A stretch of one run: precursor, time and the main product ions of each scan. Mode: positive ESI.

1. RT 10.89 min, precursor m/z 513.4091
mass/charge: 121.101; 124.090; 211.079; 213.122; 217.034; 231.070; 256.263; 257.257; 277.135; 290.183; 347.248; 426.802; 470.385; 478.224; 483.445; 510.038; 510.460; 513.411
I(rel): 0.078; 0.066; 0.060; 0.058; 0.058; 0.065; 0.180; 0.085; 0.067; 0.058; 0.058; 0.065; 0.061; 0.065; 0.067; 0.080; 0.071; 1.000

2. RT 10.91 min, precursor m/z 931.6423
mass/charge: 99.080; 117.089; 157.106; 175.134; 215.156; 244.166; 389.249; 447.295; 505.330; 563.374; 621.414; 679.457; 737.499; 795.543; 853.585; 911.622; 929.615; 931.639
I(rel): 0.061; 0.113; 0.059; 0.075; 0.069; 0.062; 0.058; 0.067; 0.075; 0.060; 0.101; 0.076; 0.073; 0.060; 0.085; 0.063; 0.075; 1.000

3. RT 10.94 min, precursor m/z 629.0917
mass/charge: 108.995; 157.122; 175.136; 313.196; 351.217; 352.237; 389.251; 438.284; 447.281; 448.286; 474.306; 505.334; 525.859; 530.374; 563.372; 621.418; 622.420; 629.090
I(rel): 0.065; 0.078; 0.061; 0.071; 0.073; 0.082; 0.135; 0.112; 0.221; 0.068; 0.074; 0.107; 0.094; 0.084; 0.106; 0.074; 0.087; 1.000

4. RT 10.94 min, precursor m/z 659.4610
mass/charge: 118.086; 133.064; 177.114; 203.033; 231.197; 261.858; 301.917; 323.246; 324.996; 357.268; 359.149; 419.257; 453.950; 471.436; 496.314; 657.415; 657.491; 659.462
I(rel): 0.043; 0.040; 0.040; 0.042; 0.037; 0.042; 0.044; 0.045; 0.041; 0.040; 0.043; 0.048; 0.049; 0.041; 0.053; 0.039; 0.051; 1.000

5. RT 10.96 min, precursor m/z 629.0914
mass/charge: 175.131; 186.123; 255.157; 313.198; 389.252; 409.269; 409.782; 438.287; 447.292; 458.310; 467.305; 467.814; 495.317; 563.382; 621.417; 622.423; 627.552; 629.091
I(rel): 0.060; 0.139; 0.089; 0.081; 0.132; 0.080; 0.086; 0.085; 0.144; 0.102; 0.087; 0.087; 0.087; 0.082; 0.074; 0.064; 0.060; 1.000

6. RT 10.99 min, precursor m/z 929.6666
mass/charge: 117.092; 175.134; 186.123; 215.144; 233.175; 389.252; 390.254; 447.292; 505.332; 563.372; 564.376; 621.419; 679.455; 737.497; 738.505; 795.536; 853.585; 854.584
I(rel): 0.630; 0.441; 0.597; 0.647; 0.945; 0.664; 0.395; 0.693; 0.573; 0.794; 0.781; 1.000; 0.947; 0.775; 0.466; 0.668; 0.469; 0.393

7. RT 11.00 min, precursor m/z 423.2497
mass/charge: 146.977; 151.006; 153.020; 156.977; 158.996; 167.036; 170.995; 173.009; 181.054; 185.012; 187.031; 189.004; 199.026; 203.023; 223.098; 237.116; 341.195; 342.207
I(rel): 0.463; 0.305; 0.816; 0.493; 0.584; 0.401; 0.349; 0.798; 0.438; 0.489; 0.368; 1.000; 0.360; 0.386; 0.445; 0.334; 0.401; 0.316

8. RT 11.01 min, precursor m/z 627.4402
mass/charge: 175.135; 186.125; 331.210; 380.247; 380.745; 389.252; 409.262; 409.768; 438.285; 447.293; 467.309; 496.324; 505.336; 563.379; 621.415; 624.034; 624.373; 625.029
I(rel): 0.538; 0.599; 0.366; 0.436; 0.374; 1.000; 0.415; 0.511; 0.717; 0.853; 0.588; 0.695; 0.639; 0.377; 0.487; 0.738; 0.372; 0.350

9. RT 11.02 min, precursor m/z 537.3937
mass/charge: 90.978; 93.072; 126.030; 155.019; 256.261; 256.295; 301.217; 314.155; 314.966; 333.127; 336.790; 347.226; 360.035; 379.791; 490.355; 511.394; 535.323; 537.393
I(rel): 0.117; 0.126; 0.113; 0.113; 0.120; 0.126; 0.119; 0.115; 0.142; 0.128; 0.133; 0.115; 0.115; 0.117; 0.130; 0.115; 0.842; 1.000

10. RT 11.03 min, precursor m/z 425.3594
mass/charge: 141.000; 153.019; 158.995; 170.994; 173.008; 174.985; 181.046; 184.985; 185.010; 187.006; 189.002; 195.070; 199.022; 201.002; 223.098; 339.195; 341.199; 425.359
I(rel): 0.142; 0.163; 0.259; 0.212; 0.315; 0.201; 0.263; 0.146; 0.277; 0.219; 0.239; 0.222; 0.450; 0.147; 0.156; 0.145; 0.159; 1.000

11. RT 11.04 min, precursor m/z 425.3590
mass/charge: 160.985; 170.994; 171.033; 173.012; 174.992; 177.002; 181.053; 184.982; 185.011; 189.006; 195.028; 203.022; 223.099; 337.168; 341.200; 359.205; 377.221; 425.359
I(rel): 0.116; 0.141; 0.122; 0.136; 0.285; 0.168; 0.150; 0.142; 0.097; 0.125; 0.109; 0.120; 0.097; 0.101; 0.107; 0.119; 0.118; 1.000

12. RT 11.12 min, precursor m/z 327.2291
mass/charge: 115.964; 116.973; 117.960; 192.872; 210.885; 212.882; 215.887; 217.888; 220.873; 222.865; 228.895; 233.901; 238.877; 240.873; 243.886; 244.887; 325.213; 327.228
I(rel): 0.155; 0.143; 0.089; 0.175; 0.111; 0.085; 0.144; 0.105; 0.140; 0.096; 0.176; 0.241; 0.086; 0.078; 0.076; 0.081; 0.079; 1.000

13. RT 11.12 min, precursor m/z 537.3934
mass/charge: 119.958; 160.034; 187.082; 190.872; 229.809; 231.841; 275.074; 280.870; 293.211; 315.199; 316.990; 318.793; 327.231; 356.015; 359.983; 471.790; 535.321; 537.393
I(rel): 0.028; 0.032; 0.034; 0.029; 0.027; 0.028; 0.029; 0.034; 0.028; 0.027; 0.032; 0.058; 0.039; 0.031; 0.027; 0.027; 0.177; 1.000

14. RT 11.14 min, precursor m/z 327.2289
mass/charge: 115.965; 116.972; 117.959; 128.964; 192.873; 194.867; 215.889; 217.882; 220.870; 222.867; 228.893; 230.865; 235.897; 243.883; 245.884; 261.895; 325.213; 327.230
I(rel): 0.205; 0.121; 0.115; 0.143; 0.159; 0.132; 0.260; 0.177; 0.156; 0.126; 0.202; 0.156; 0.136; 0.205; 0.163; 0.135; 0.275; 1.000

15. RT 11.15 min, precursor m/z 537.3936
mass/charge: 137.137; 153.021; 172.003; 178.064; 221.006; 259.131; 318.789; 329.249; 363.792; 369.192; 408.787; 427.780; 491.415; 493.431; 494.036; 535.323; 535.476; 537.393
I(rel): 0.047; 0.046; 0.044; 0.055; 0.054; 0.046; 0.077; 0.047; 0.058; 0.047; 0.046; 0.054; 0.047; 0.046; 0.061; 0.335; 0.060; 1.000

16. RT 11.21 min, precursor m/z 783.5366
mass/charge: 83.090; 97.066; 137.109; 409.264; 438.291; 438.791; 447.297; 467.306; 496.328; 496.830; 505.332; 525.348; 553.407; 554.378; 583.381; 737.512; 781.537; 783.535
I(rel): 0.187; 0.161; 0.161; 0.306; 0.183; 0.319; 0.194; 0.200; 0.238; 0.205; 0.302; 0.269; 0.170; 0.183; 0.189; 0.179; 0.793; 1.000

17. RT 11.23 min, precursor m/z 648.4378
mass/charge: 117.089; 327.247; 331.210; 372.241; 379.904; 389.248; 409.780; 429.278; 438.289; 447.293; 467.800; 564.385; 604.426; 621.412; 645.484; 645.499; 646.492; 648.438
I(rel): 0.124; 0.121; 0.138; 0.143; 0.122; 0.291; 0.125; 0.167; 0.179; 0.178; 0.144; 0.157; 0.154; 0.138; 0.309; 0.271; 0.194; 1.000

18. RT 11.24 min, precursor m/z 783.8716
mass/charge: 380.243; 381.265; 409.263; 438.285; 467.302; 487.317; 496.329; 506.334; 525.865; 526.351; 554.367; 583.384; 641.424; 679.463; 680.466; 737.497; 781.532; 783.872
I(rel): 0.284; 0.260; 0.342; 0.391; 0.277; 0.262; 0.235; 0.303; 0.345; 0.248; 0.209; 0.238; 0.250; 0.468; 0.248; 0.340; 1.000; 0.947

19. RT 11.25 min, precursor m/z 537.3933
mass/charge: 116.951; 163.147; 198.992; 199.082; 253.838; 256.266; 257.732; 311.289; 314.145; 325.172; 325.200; 358.006; 363.787; 369.209; 381.804; 387.046; 535.325; 537.393
I(rel): 0.020; 0.020; 0.021; 0.019; 0.019; 0.042; 0.019; 0.024; 0.020; 0.020; 0.019; 0.020; 0.023; 0.019; 0.025; 0.023; 0.076; 1.000

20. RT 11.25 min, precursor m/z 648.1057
mass/charge: 115.073; 117.093; 175.133; 176.138; 218.998; 273.205; 380.243; 389.249; 408.260; 409.263; 447.292; 467.800; 505.330; 506.331; 621.414; 645.491; 646.492; 648.103
I(rel): 0.078; 0.082; 0.116; 0.084; 0.078; 0.071; 0.087; 0.070; 0.086; 0.065; 0.096; 0.077; 0.083; 0.094; 0.159; 0.141; 0.100; 1.000

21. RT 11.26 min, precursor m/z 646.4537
mass/charge: 87.050; 186.127; 233.173; 291.212; 371.244; 389.251; 409.257; 438.296; 447.289; 448.292; 467.308; 467.806; 505.336; 525.845; 526.348; 554.379; 563.377; 621.413
I(rel): 0.425; 0.966; 0.546; 0.469; 0.517; 0.531; 1.000; 0.584; 0.821; 0.430; 0.730; 0.556; 0.488; 0.633; 0.444; 0.642; 0.584; 0.469

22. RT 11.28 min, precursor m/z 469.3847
mass/charge: 130.999; 140.071; 144.981; 151.080; 170.996; 181.051; 203.022; 209.197; 213.035; 214.041; 285.110; 301.217; 337.148; 341.176; 342.189; 384.824; 466.525; 469.385
I(rel): 0.074; 0.085; 0.076; 0.083; 0.085; 0.096; 0.079; 0.105; 0.074; 0.076; 0.080; 0.090; 0.117; 0.109; 0.080; 0.087; 0.099; 1.000

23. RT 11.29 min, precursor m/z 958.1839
mass/charge: 99.082; 115.075; 117.090; 157.119; 186.123; 244.168; 273.185; 302.208; 389.250; 448.297; 505.333; 563.372; 565.382; 621.412; 679.460; 737.502; 795.548; 911.631
I(rel): 0.421; 0.446; 0.448; 0.369; 1.000; 0.396; 0.421; 0.480; 0.535; 0.337; 0.576; 0.362; 0.333; 0.362; 0.428; 0.456; 0.466; 0.325

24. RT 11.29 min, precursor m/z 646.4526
mass/charge: 117.089; 175.133; 273.184; 331.206; 380.245; 380.754; 389.246; 438.785; 439.297; 447.295; 467.311; 467.815; 496.335; 505.336; 563.384; 564.376; 621.422; 622.426
I(rel): 0.483; 0.446; 0.403; 0.375; 0.394; 0.446; 0.705; 0.415; 0.400; 0.886; 0.901; 0.461; 0.455; 1.000; 0.612; 0.375; 0.569; 0.360

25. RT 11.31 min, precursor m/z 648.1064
mass/charge: 157.125; 175.135; 215.144; 371.245; 379.240; 380.245; 409.268; 438.291; 438.783; 447.291; 467.307; 467.811; 496.327; 505.332; 563.369; 622.420; 645.489; 648.103
I(rel): 0.070; 0.069; 0.092; 0.066; 0.059; 0.112; 0.061; 0.104; 0.057; 0.100; 0.059; 0.077; 0.060; 0.164; 0.069; 0.059; 0.170; 1.000

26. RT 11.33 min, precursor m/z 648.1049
mass/charge: 117.092; 186.122; 313.197; 389.247; 409.264; 409.768; 438.287; 438.791; 447.296; 467.308; 467.804; 496.329; 505.335; 525.339; 563.371; 621.416; 645.491; 648.105
I(rel): 0.097; 0.113; 0.074; 0.132; 0.061; 0.060; 0.099; 0.100; 0.070; 0.074; 0.062; 0.129; 0.090; 0.060; 0.121; 0.159; 0.083; 1.000

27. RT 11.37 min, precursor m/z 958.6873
mass/charge: 99.080; 117.091; 157.102; 175.133; 186.122; 215.147; 233.178; 389.250; 447.291; 505.332; 563.376; 564.374; 621.420; 679.459; 737.500; 795.542; 854.585; 911.625
I(rel): 0.339; 0.720; 0.572; 0.572; 0.681; 0.536; 0.622; 0.813; 0.609; 0.722; 0.558; 0.457; 0.796; 0.648; 0.781; 1.000; 0.374; 0.722

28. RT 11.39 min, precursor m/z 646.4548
mass/charge: 197.115; 313.195; 371.238; 380.244; 389.249; 409.264; 409.773; 437.281; 438.291; 447.294; 467.303; 496.327; 496.821; 505.330; 554.372; 563.379; 584.394; 621.408
I(rel): 0.498; 0.583; 0.850; 1.000; 0.894; 0.856; 0.843; 0.604; 0.962; 0.587; 0.628; 0.560; 0.515; 0.836; 0.508; 0.925; 0.587; 0.669

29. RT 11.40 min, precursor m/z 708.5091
mass/charge: 89.060; 121.068; 439.204; 440.206; 495.266; 496.269; 551.326; 552.328; 607.392; 607.650; 608.393; 609.392; 663.457; 663.531; 664.453; 665.455; 705.503; 706.700
I(rel): 0.094; 0.093; 0.348; 0.115; 0.986; 0.492; 1.000; 0.472; 0.829; 0.084; 0.378; 0.130; 0.593; 0.084; 0.387; 0.145; 0.089; 0.085

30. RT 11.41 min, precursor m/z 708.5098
mass/charge: 439.204; 440.204; 495.264; 496.264; 497.271; 551.328; 552.330; 553.333; 554.332; 607.392; 608.392; 608.498; 609.393; 663.453; 664.458; 665.463; 705.520; 706.468
I(rel): 0.191; 0.077; 0.549; 0.209; 0.064; 1.000; 0.370; 0.121; 0.080; 0.741; 0.339; 0.063; 0.112; 0.658; 0.329; 0.099; 0.065; 0.077

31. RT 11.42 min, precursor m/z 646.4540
mass/charge: 117.092; 186.125; 331.215; 342.214; 380.249; 380.747; 389.252; 409.267; 438.288; 438.788; 447.291; 496.320; 496.827; 505.330; 506.335; 554.874; 563.381; 621.414
I(rel): 0.717; 0.673; 0.435; 0.793; 0.829; 0.498; 0.711; 0.698; 0.708; 0.800; 0.759; 0.654; 0.501; 0.990; 0.537; 0.444; 0.435; 1.000

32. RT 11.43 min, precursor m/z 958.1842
mass/charge: 99.081; 115.074; 117.090; 157.120; 175.132; 186.124; 389.250; 429.288; 447.293; 505.342; 506.334; 563.376; 621.415; 679.458; 680.458; 737.504; 795.546; 911.625
I(rel): 0.663; 0.706; 0.479; 0.690; 0.524; 0.491; 0.850; 0.509; 0.601; 0.515; 0.482; 0.847; 0.564; 0.785; 0.512; 0.810; 1.000; 0.721

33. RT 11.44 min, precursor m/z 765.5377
mass/charge: 101.070; 101.100; 102.090; 102.125; 257.074; 305.093; 327.243; 361.169; 495.278; 537.397; 551.322; 559.423; 594.541; 648.468; 659.463; 663.455; 763.528; 765.537
I(rel): 0.386; 0.080; 0.050; 0.054; 0.059; 0.049; 0.053; 0.055; 0.051; 0.074; 0.063; 0.049; 0.049; 0.077; 0.052; 0.062; 0.096; 1.000

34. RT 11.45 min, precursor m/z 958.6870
mass/charge: 117.091; 118.094; 157.101; 157.121; 177.116; 186.125; 233.173; 273.188; 331.208; 389.249; 447.296; 505.341; 621.416; 679.461; 737.501; 738.505; 795.537; 796.544
I(rel): 0.888; 0.435; 0.728; 0.551; 0.520; 0.710; 0.491; 0.601; 0.525; 1.000; 0.537; 0.615; 0.691; 0.590; 0.537; 0.416; 0.629; 0.447

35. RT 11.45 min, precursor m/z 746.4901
mass/charge: 84.084; 86.099; 87.059; 439.205; 440.210; 495.265; 496.269; 497.271; 551.325; 552.325; 575.463; 577.457; 607.389; 608.385; 609.394; 663.457; 664.452; 665.455
I(rel): 0.101; 0.202; 0.104; 0.124; 0.126; 1.000; 0.386; 0.125; 0.811; 0.334; 0.127; 0.112; 0.926; 0.296; 0.142; 0.748; 0.461; 0.105

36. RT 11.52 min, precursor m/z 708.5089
mass/charge: 383.138; 439.202; 440.205; 495.266; 496.269; 497.271; 551.327; 552.330; 553.334; 607.389; 608.394; 609.395; 663.451; 664.455; 665.457; 666.466; 708.502
I(rel): 0.033; 0.181; 0.050; 0.924; 0.324; 0.114; 1.000; 0.446; 0.085; 0.905; 0.458; 0.149; 0.789; 0.497; 0.143; 0.031; 0.037

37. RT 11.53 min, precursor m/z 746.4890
mass/charge: 84.046; 88.111; 383.136; 439.201; 440.204; 495.267; 496.269; 497.274; 551.326; 552.331; 553.330; 607.389; 608.394; 609.391; 663.451; 664.457; 665.455; 709.389
I(rel): 0.133; 0.035; 0.060; 0.184; 0.092; 0.674; 0.256; 0.084; 1.000; 0.429; 0.084; 0.920; 0.402; 0.060; 0.596; 0.379; 0.117; 0.040

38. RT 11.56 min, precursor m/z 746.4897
mass/charge: 84.047; 439.201; 440.208; 495.266; 496.269; 497.274; 551.326; 552.329; 553.331; 607.389; 607.478; 608.392; 609.406; 663.453; 664.454; 664.522; 665.457
I(rel): 0.053; 0.167; 0.031; 0.717; 0.213; 0.071; 1.000; 0.365; 0.106; 0.959; 0.032; 0.442; 0.058; 0.769; 0.396; 0.032; 0.126

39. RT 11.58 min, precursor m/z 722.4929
mass/charge: 439.202; 495.265; 496.274; 551.326; 552.331; 607.391; 608.392; 663.453; 664.458; 685.435; 686.436
I(rel): 0.033; 0.120; 0.051; 0.178; 0.073; 0.193; 0.083; 0.145; 0.084; 1.000; 0.070

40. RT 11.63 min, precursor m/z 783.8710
mass/charge: 175.133; 186.125; 244.163; 351.224; 380.249; 409.266; 438.286; 467.305; 496.328; 496.835; 505.339; 525.346; 554.375; 583.384; 641.434; 679.462; 738.500; 783.867
I(rel): 0.190; 0.209; 0.135; 0.133; 0.164; 0.291; 0.151; 0.216; 0.232; 0.216; 0.207; 0.200; 0.267; 0.151; 0.137; 0.162; 0.174; 1.000

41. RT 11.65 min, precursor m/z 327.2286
mass/charge: 115.963; 116.972; 192.874; 210.882; 212.878; 215.891; 216.888; 217.882; 220.871; 230.864; 233.901; 235.893; 238.878; 243.881; 245.880; 263.889; 325.214; 327.230
I(rel): 0.134; 0.092; 0.078; 0.081; 0.092; 0.208; 0.087; 0.093; 0.085; 0.112; 0.231; 0.093; 0.122; 0.142; 0.114; 0.107; 0.116; 1.000

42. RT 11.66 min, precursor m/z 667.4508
mass/charge: 331.208; 351.732; 380.246; 389.254; 390.247; 400.257; 409.262; 409.766; 438.291; 505.336; 523.476; 524.478; 525.348; 554.875; 563.370; 621.429; 641.431; 667.451
I(rel): 0.068; 0.076; 0.117; 0.078; 0.081; 0.083; 0.111; 0.082; 0.098; 0.119; 0.129; 0.114; 0.082; 0.070; 0.072; 0.086; 0.072; 1.000

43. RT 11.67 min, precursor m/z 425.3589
mass/charge: 107.086; 133.093; 159.039; 171.001; 173.004; 185.013; 187.009; 189.008; 191.003; 195.068; 199.026; 217.040; 239.113; 341.192; 343.195; 353.181; 423.276; 425.358
I(rel): 0.109; 0.101; 0.121; 0.129; 0.142; 0.136; 0.105; 0.202; 0.130; 0.166; 0.212; 0.105; 0.109; 0.171; 0.104; 0.109; 0.203; 1.000

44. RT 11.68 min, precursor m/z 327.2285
mass/charge: 116.972; 128.959; 192.872; 193.873; 210.885; 215.889; 218.888; 220.872; 228.895; 230.870; 230.879; 233.897; 234.902; 235.895; 243.886; 261.892; 325.212; 327.227
I(rel): 0.129; 0.153; 0.193; 0.104; 0.139; 0.246; 0.094; 0.100; 0.089; 0.105; 0.110; 0.245; 0.242; 0.170; 0.141; 0.121; 0.142; 1.000

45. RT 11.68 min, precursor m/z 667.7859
mass/charge: 117.091; 215.141; 273.183; 313.200; 380.246; 389.252; 409.264; 410.270; 438.285; 447.293; 467.307; 496.331; 505.336; 506.346; 563.372; 583.903; 621.417; 667.787
I(rel): 0.077; 0.059; 0.074; 0.060; 0.118; 0.086; 0.089; 0.072; 0.118; 0.150; 0.123; 0.067; 0.060; 0.059; 0.103; 0.066; 0.094; 1.000

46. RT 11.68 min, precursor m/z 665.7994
mass/charge: 117.090; 233.172; 273.189; 380.242; 409.265; 409.772; 438.285; 438.786; 447.293; 496.326; 505.335; 525.354; 545.366; 551.321; 563.372; 564.386; 607.389; 621.427
I(rel): 0.573; 0.686; 0.639; 0.635; 0.781; 0.701; 0.683; 0.587; 0.861; 0.624; 0.464; 0.686; 0.573; 0.478; 0.905; 0.500; 0.529; 1.000

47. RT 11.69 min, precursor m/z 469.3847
mass/charge: 58.909; 158.061; 170.043; 174.990; 183.046; 185.014; 187.022; 189.037; 195.068; 233.145; 235.106; 239.055; 270.099; 341.175; 380.175; 466.534; 467.526; 469.384
I(rel): 0.071; 0.079; 0.072; 0.079; 0.073; 0.074; 0.102; 0.091; 0.071; 0.077; 0.080; 0.077; 0.101; 0.078; 0.088; 0.078; 0.075; 1.000

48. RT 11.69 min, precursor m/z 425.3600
mass/charge: 126.973; 131.000; 153.021; 158.995; 173.009; 174.989; 176.984; 184.989; 186.983; 193.034; 195.064; 198.996; 225.016; 235.116; 282.114; 299.109; 340.188; 425.361
I(rel): 0.161; 0.208; 0.226; 0.137; 0.136; 0.211; 0.140; 0.235; 0.136; 0.105; 0.100; 0.114; 0.148; 0.100; 0.100; 0.100; 0.102; 1.000

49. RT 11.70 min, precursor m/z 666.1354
mass/charge: 115.079; 117.091; 186.122; 233.173; 313.197; 389.251; 409.270; 438.288; 439.284; 447.295; 466.292; 467.305; 496.331; 505.328; 525.343; 554.366; 621.417; 622.417
I(rel): 0.403; 0.330; 0.421; 0.277; 0.348; 0.595; 0.380; 0.654; 0.281; 1.000; 0.279; 0.506; 0.407; 0.506; 0.320; 0.540; 0.279; 0.295

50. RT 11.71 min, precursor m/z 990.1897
mass/charge: 157.123; 175.137; 177.132; 186.124; 206.144; 273.188; 331.211; 389.242; 505.333; 506.346; 621.418; 623.424; 679.454; 737.495; 738.497; 854.585; 912.635; 990.187
I(rel): 0.078; 0.069; 0.067; 0.154; 0.066; 0.098; 0.081; 0.067; 0.158; 0.070; 0.095; 0.065; 0.060; 0.082; 0.063; 0.095; 0.072; 1.000

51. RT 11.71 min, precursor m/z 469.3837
mass/charge: 112.050; 131.991; 167.036; 199.101; 203.033; 215.062; 230.243; 233.049; 251.125; 253.113; 283.257; 297.125; 315.103; 371.049; 452.122; 466.536; 467.187; 469.384
I(rel): 0.046; 0.048; 0.073; 0.053; 0.046; 0.047; 0.048; 0.056; 0.051; 0.048; 0.046; 0.045; 0.049; 0.046; 0.046; 0.063; 0.051; 1.000

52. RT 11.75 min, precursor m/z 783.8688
mass/charge: 99.080; 117.093; 157.101; 215.146; 322.203; 351.220; 380.743; 389.251; 438.293; 438.796; 439.291; 447.292; 467.310; 467.799; 554.375; 583.383; 670.960; 783.873
I(rel): 0.126; 0.136; 0.105; 0.146; 0.106; 0.113; 0.101; 0.196; 0.170; 0.134; 0.116; 0.124; 0.099; 0.111; 0.107; 0.233; 0.100; 1.000

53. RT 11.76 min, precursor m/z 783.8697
mass/charge: 99.080; 117.092; 159.135; 175.130; 176.136; 215.147; 409.266; 429.284; 429.781; 438.291; 467.307; 496.332; 503.313; 563.375; 612.406; 670.456; 699.487; 783.869
I(rel): 0.108; 0.118; 0.123; 0.125; 0.201; 0.148; 0.119; 0.099; 0.112; 0.104; 0.167; 0.135; 0.120; 0.100; 0.170; 0.099; 0.099; 1.000

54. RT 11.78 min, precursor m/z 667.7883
mass/charge: 313.199; 351.224; 380.245; 389.251; 409.266; 409.772; 438.281; 438.784; 447.289; 467.305; 496.330; 505.332; 525.859; 554.371; 563.378; 583.388; 621.415; 667.788
I(rel): 0.038; 0.048; 0.077; 0.083; 0.089; 0.039; 0.065; 0.089; 0.068; 0.108; 0.049; 0.074; 0.053; 0.049; 0.048; 0.045; 0.050; 1.000

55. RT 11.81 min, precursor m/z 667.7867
mass/charge: 117.092; 157.104; 313.197; 331.210; 342.226; 371.236; 380.247; 389.247; 409.266; 437.281; 438.284; 447.289; 467.305; 496.331; 505.337; 563.374; 621.417; 667.786
I(rel): 0.052; 0.036; 0.062; 0.044; 0.037; 0.044; 0.075; 0.064; 0.135; 0.044; 0.063; 0.112; 0.041; 0.053; 0.143; 0.062; 0.056; 1.000

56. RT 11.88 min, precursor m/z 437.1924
mass/charge: 62.982; 126.970; 147.129; 149.027; 159.002; 165.077; 170.993; 172.994; 174.000; 175.014; 187.002; 199.031; 217.046; 315.166; 331.180; 348.175; 435.331; 437.190
I(rel): 0.136; 0.138; 0.136; 0.128; 0.125; 0.134; 0.152; 0.150; 0.134; 0.136; 0.132; 0.146; 0.168; 0.156; 0.231; 0.130; 0.223; 1.000

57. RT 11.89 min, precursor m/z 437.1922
mass/charge: 140.001; 147.022; 157.103; 160.994; 173.945; 174.990; 185.011; 209.079; 241.093; 257.100; 259.109; 259.942; 271.097; 284.096; 331.174; 367.675; 435.219; 437.195
I(rel): 0.142; 0.135; 0.163; 0.135; 0.170; 0.178; 0.227; 0.140; 0.133; 0.137; 0.155; 0.163; 0.155; 0.146; 0.137; 0.133; 0.187; 1.000

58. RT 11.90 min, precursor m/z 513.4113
mass/charge: 123.137; 256.265; 259.192; 265.143; 283.262; 293.181; 312.294; 313.138; 318.801; 319.999; 327.844; 345.199; 347.008; 347.319; 453.150; 473.299; 476.435; 513.410
I(rel): 0.086; 0.174; 0.073; 0.106; 0.264; 0.085; 0.072; 0.076; 0.088; 0.069; 0.081; 0.089; 0.071; 0.079; 0.076; 0.077; 0.069; 1.000

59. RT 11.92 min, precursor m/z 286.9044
mass/charge: 115.964; 174.862; 176.855; 192.873; 194.868; 202.867; 203.866; 210.884; 212.877; 215.889; 217.888; 220.872; 228.896; 230.876; 233.902; 234.902; 235.896; 285.222
I(rel): 1.000; 0.420; 0.277; 0.929; 0.522; 0.365; 0.297; 0.597; 0.432; 0.641; 0.452; 0.466; 0.379; 0.499; 0.383; 0.301; 0.377; 0.473

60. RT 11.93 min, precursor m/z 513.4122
mass/charge: 104.994; 175.027; 176.067; 180.027; 190.998; 232.084; 256.264; 293.213; 311.292; 342.214; 343.219; 348.019; 349.277; 363.781; 365.149; 375.248; 472.231; 513.409
I(rel): 0.074; 0.059; 0.067; 0.063; 0.083; 0.067; 0.106; 0.059; 0.083; 0.062; 0.088; 0.058; 0.057; 0.080; 0.057; 0.062; 0.075; 1.000

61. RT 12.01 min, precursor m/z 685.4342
mass/charge: 186.124; 273.188; 351.726; 372.241; 380.244; 388.240; 409.268; 438.272; 447.289; 467.805; 468.318; 497.340; 498.349; 538.573; 545.408; 621.414; 683.428; 685.432
I(rel): 0.371; 0.187; 0.182; 0.228; 0.197; 0.182; 0.310; 0.187; 0.348; 0.320; 0.215; 0.199; 0.182; 0.179; 0.230; 0.358; 0.184; 1.000

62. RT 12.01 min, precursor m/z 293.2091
mass/charge: 105.070; 115.965; 117.961; 119.957; 126.970; 158.964; 177.116; 177.134; 191.144; 193.178; 205.160; 211.945; 213.946; 216.879; 222.098; 231.953; 236.117; 247.966
I(rel): 0.091; 1.000; 0.817; 0.130; 0.125; 0.097; 0.114; 0.127; 0.090; 0.094; 0.104; 0.280; 0.124; 0.088; 0.091; 0.117; 0.091; 0.111

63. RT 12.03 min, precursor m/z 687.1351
mass/charge: 117.094; 120.964; 125.108; 225.234; 273.182; 351.232; 409.263; 438.285; 447.294; 496.330; 505.336; 523.465; 525.857; 549.486; 554.367; 583.388; 685.435; 687.132
I(rel): 0.114; 0.119; 0.113; 0.116; 0.118; 0.132; 0.199; 0.208; 0.116; 0.127; 0.229; 0.187; 0.122; 0.141; 0.207; 0.171; 0.455; 1.000

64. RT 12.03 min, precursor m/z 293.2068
mass/charge: 115.964; 116.974; 117.960; 118.962; 122.968; 128.969; 133.098; 133.973; 134.988; 135.089; 150.109; 229.956; 231.052; 249.176; 275.226; 276.236; 291.207; 291.286
I(rel): 1.000; 0.062; 0.403; 0.084; 0.067; 0.078; 0.062; 0.151; 0.062; 0.068; 0.079; 0.163; 0.072; 0.067; 0.072; 0.080; 0.069; 0.067

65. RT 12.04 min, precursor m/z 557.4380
mass/charge: 163.038; 174.118; 174.990; 189.001; 223.103; 225.115; 237.058; 245.119; 322.057; 331.124; 343.249; 374.234; 388.248; 389.224; 411.002; 419.207; 555.392; 557.436
I(rel): 0.105; 0.097; 0.125; 0.110; 0.096; 0.091; 0.105; 0.119; 0.113; 0.096; 0.091; 0.105; 0.102; 0.097; 0.133; 0.094; 0.100; 1.000

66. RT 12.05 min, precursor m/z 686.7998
mass/charge: 99.044; 215.141; 351.725; 357.205; 387.218; 389.249; 408.275; 409.273; 447.298; 496.326; 506.334; 525.845; 563.375; 582.395; 603.936; 621.419; 627.976; 686.801
I(rel): 0.097; 0.104; 0.105; 0.110; 0.139; 0.134; 0.091; 0.211; 0.112; 0.093; 0.118; 0.186; 0.113; 0.099; 0.090; 0.124; 0.090; 1.000

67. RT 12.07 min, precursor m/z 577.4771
mass/charge: 109.099; 152.979; 192.938; 211.090; 214.076; 218.078; 247.093; 288.164; 293.205; 299.096; 301.148; 320.850; 367.196; 373.319; 533.350; 575.410; 575.468; 577.485
I(rel): 0.315; 0.332; 0.305; 0.364; 0.315; 0.406; 0.455; 0.364; 0.369; 0.337; 0.877; 0.310; 0.374; 0.380; 0.326; 0.818; 0.385; 1.000

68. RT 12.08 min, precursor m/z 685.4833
mass/charge: 313.203; 351.240; 371.242; 379.232; 380.245; 389.249; 409.269; 438.286; 438.782; 447.287; 467.318; 503.301; 525.353; 554.363; 563.379; 621.413; 671.822; 679.462
I(rel): 0.339; 0.394; 0.277; 0.397; 0.377; 0.510; 0.671; 1.000; 0.394; 0.657; 0.575; 0.339; 0.462; 0.356; 0.318; 0.637; 0.325; 0.510

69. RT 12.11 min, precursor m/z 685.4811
mass/charge: 117.090; 175.133; 186.122; 233.177; 322.205; 341.016; 351.257; 389.251; 409.769; 437.779; 438.289; 438.784; 467.808; 468.313; 496.333; 496.822; 554.876; 679.460
I(rel): 0.565; 0.487; 0.423; 0.329; 0.408; 0.341; 0.344; 0.338; 0.519; 0.347; 1.000; 0.356; 0.437; 0.335; 0.356; 0.411; 0.329; 0.350

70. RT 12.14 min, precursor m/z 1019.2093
mass/charge: 87.042; 99.080; 117.088; 157.103; 157.125; 175.106; 215.157; 233.175; 447.289; 563.369; 564.375; 679.457; 680.458; 738.514; 853.577; 855.602; 911.621; 1019.200
I(rel): 0.176; 0.097; 0.205; 0.121; 0.096; 0.167; 0.089; 0.091; 0.171; 0.105; 0.116; 0.118; 0.090; 0.080; 0.112; 0.087; 0.106; 1.000

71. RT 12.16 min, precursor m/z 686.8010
mass/charge: 117.092; 380.248; 380.743; 389.249; 409.264; 409.766; 438.289; 439.287; 447.293; 467.304; 467.808; 505.332; 525.349; 554.362; 563.379; 621.422; 679.462; 686.801
I(rel): 0.110; 0.063; 0.053; 0.070; 0.064; 0.063; 0.124; 0.046; 0.114; 0.100; 0.059; 0.096; 0.069; 0.056; 0.052; 0.095; 0.075; 1.000

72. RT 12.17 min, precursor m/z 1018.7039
mass/charge: 99.082; 148.032; 157.105; 175.130; 206.137; 233.173; 234.196; 244.162; 331.739; 474.511; 563.376; 679.456; 737.514; 738.508; 795.534; 854.568; 981.185; 1018.709
I(rel): 0.131; 0.127; 0.104; 0.090; 0.154; 0.144; 0.090; 0.100; 0.115; 0.100; 0.111; 0.132; 0.132; 0.139; 0.141; 0.110; 0.124; 1.000

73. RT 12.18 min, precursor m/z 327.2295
mass/charge: 115.964; 117.959; 210.887; 215.888; 217.888; 220.870; 221.869; 228.895; 233.899; 235.895; 238.877; 243.884; 256.885; 261.891; 281.153; 325.172; 325.213; 327.228
I(rel): 0.148; 0.058; 0.110; 0.095; 0.073; 0.073; 0.099; 0.058; 0.083; 0.073; 0.086; 0.081; 0.062; 0.116; 0.063; 0.067; 0.104; 1.000

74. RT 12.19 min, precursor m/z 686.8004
mass/charge: 351.223; 380.243; 389.250; 409.269; 438.291; 438.787; 447.287; 467.312; 467.808; 495.329; 496.325; 496.846; 505.334; 554.368; 621.414; 679.456; 680.471; 686.799
I(rel): 0.057; 0.053; 0.095; 0.066; 0.047; 0.074; 0.124; 0.098; 0.042; 0.043; 0.069; 0.046; 0.061; 0.051; 0.046; 0.083; 0.049; 1.000

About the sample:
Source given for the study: environmental samples
Acquired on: maXis
Preparation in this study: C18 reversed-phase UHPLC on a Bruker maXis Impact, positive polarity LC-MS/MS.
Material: bacterial isolate
Setting: cave
Data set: Cave Bacteria Metabolic Profiling
